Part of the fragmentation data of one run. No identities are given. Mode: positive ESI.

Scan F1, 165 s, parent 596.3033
216.0963 -> I=100
374.1628 -> I=47
244.1279 -> I=33
477.2806 -> I=33
457.7482 -> I=30
273.1159 -> I=30
185.0913 -> I=30
335.1730 -> I=29
356.1490 -> I=29
283.1404 -> I=28

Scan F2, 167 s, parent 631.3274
623.3504 -> I=100
477.2789 -> I=36
624.3563 -> I=33
504.9289 -> I=29
360.7067 -> I=27
244.1260 -> I=26
625.3535 -> I=24
361.2056 -> I=24
526.2963 -> I=23
458.2510 -> I=23

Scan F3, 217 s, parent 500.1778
268.0922 -> I=100
402.1944 -> I=63
322.6588 -> I=39
132.1003 -> I=33
129.1023 -> I=31
120.0783 -> I=24
250.0779 -> I=23
402.7036 -> I=23
397.1318 -> I=21
387.1973 -> I=20

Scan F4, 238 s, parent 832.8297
229.1543 -> I=100
455.1795 -> I=11
230.1613 -> I=11
332.9615 -> I=10
244.1261 -> I=9
667.2800 -> I=9
498.7611 -> I=8
641.2926 -> I=8
409.1870 -> I=8
542.2266 -> I=8

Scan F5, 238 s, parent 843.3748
229.1563 -> I=100
843.3649 -> I=19
236.1346 -> I=13
126.0564 -> I=13
157.0594 -> I=12
730.8344 -> I=12
395.4394 -> I=12
230.1597 -> I=11
167.1209 -> I=11
701.0914 -> I=11

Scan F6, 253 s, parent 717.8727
263.1372 -> I=100
624.9523 -> I=20
323.1704 -> I=20
226.1170 -> I=18
272.1968 -> I=16
568.3882 -> I=15
230.0800 -> I=15
444.6765 -> I=15
406.1250 -> I=14
543.7837 -> I=14

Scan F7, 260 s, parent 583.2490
303.1193 -> I=100
304.1261 -> I=31
129.1011 -> I=10
163.9853 -> I=10
372.0348 -> I=9
216.8604 -> I=8
127.0852 -> I=8
219.1027 -> I=8
448.9962 -> I=8
249.0951 -> I=8

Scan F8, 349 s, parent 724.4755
437.1920 -> I=100
310.2649 -> I=22
438.1905 -> I=21
440.1845 -> I=9
601.0616 -> I=8
370.7891 -> I=8
616.1860 -> I=8
437.2600 -> I=8
440.1909 -> I=8
540.9678 -> I=8

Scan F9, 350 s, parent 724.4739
437.1934 -> I=100
438.1965 -> I=23
310.2687 -> I=18
441.2034 -> I=8
439.1981 -> I=6
311.2784 -> I=6
245.0888 -> I=5
111.0742 -> I=4
522.8864 -> I=4
453.7767 -> I=4

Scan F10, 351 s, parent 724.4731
437.1921 -> I=100
438.1940 -> I=30
310.2736 -> I=15
441.1971 -> I=15
439.2008 -> I=12
311.2805 -> I=10
362.9458 -> I=8
321.1236 -> I=8
218.1413 -> I=7
114.9285 -> I=7

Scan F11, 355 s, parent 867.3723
453.1669 -> I=100
454.1700 -> I=31
437.1934 -> I=22
438.1993 -> I=9
136.0797 -> I=8
719.8544 -> I=5
460.2537 -> I=5
294.9933 -> I=5
455.1678 -> I=5
862.8857 -> I=5

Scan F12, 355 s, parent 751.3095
437.1939 -> I=100
438.1972 -> I=66
439.1938 -> I=21
337.1066 -> I=11
120.0840 -> I=10
724.3737 -> I=9
235.8478 -> I=9
337.1573 -> I=8
137.0089 -> I=7
746.6008 -> I=7

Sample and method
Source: Homo sapiens
Instrument: maXis
Preparation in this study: Sputum thawed, extracted with ethyl acetate/methanol or ethanol, diluted in methanol with ampicillin standard; UPLC Kinetex C18 column, 0.1% formic acid water/acetonitrile gradient, Bruker maXis impact qTOF.
Sample: material: mouth rinse; method: C18 reversed-phase, positive ESI, maXis qTOF
Title: Cross Sectional CF Sputum Samples
